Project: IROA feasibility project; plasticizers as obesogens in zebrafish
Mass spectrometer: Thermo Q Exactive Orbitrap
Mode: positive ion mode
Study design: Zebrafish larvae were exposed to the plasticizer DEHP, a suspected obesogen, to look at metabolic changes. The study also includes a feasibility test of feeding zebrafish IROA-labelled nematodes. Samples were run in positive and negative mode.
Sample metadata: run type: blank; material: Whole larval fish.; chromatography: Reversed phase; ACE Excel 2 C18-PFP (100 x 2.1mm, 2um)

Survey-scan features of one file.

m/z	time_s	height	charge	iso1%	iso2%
293.109	696	4.2e4	-	-	-
79.018	697	2.5e5	-	-	-
272.221	697	4.3e4	-	-	-
89.507	697	1.2e5	-	-	-
110.522	697	9.2e4	-	-	-
83.517	697	4.9e4	-	-	-
186.019	697	4.5e4	-	-	-
102.061	697	7.7e4	-	-	-
99.014	697	4.9e4	-	-	-
90.502	697	4.5e4	-	-	-
73.532	698	5.4e4	-	-	-
73.065	698	6.6e4	-	-	-
137.132	698	1.6e5	1	9	-
169.122	699	5.2e4	-	-	-
289.236	699	1.2e5	1	17	-
145.122	699	1.1e5	1	11	-
73.065	699	8.3e4	-	-	-
311.218	699	3.6e4	-	-	-
295.227	700	3.5e5	1	22	-
90.507	700	5.8e4	-	-	-
353.228	700	3.4e5	1	21	-
205.614	700	2.5e5	2	22	-
79.018	700	2.4e5	-	-	-
255.158	700	1.4e5	1	19	-
89.507	700	1.1e5	-	-	-
272.185	700	5.6e4	1	24	-
313.236	701	2.7e5	1	24	3
83.517	701	4.4e4	-	-	-
348.201	701	1.7e5	1	19	-
185.114	701	6.6e4	1	11	-
353.156	701	1.1e5	1	16	-
113.059	701	8.0e4	-	-	-
225.147	702	1.5e5	1	17	-
113.017	702	4.2e4	-	-	-
130.522	702	3.8e4	-	-	-
73.532	703	4.2e4	-	-	-
102.063	703	4.9e4	-	-	-
155.106	705	1.4e5	1	11	-
109.101	705	5.7e4	-	-	-
247.130	705	5.1e4	1	15	-
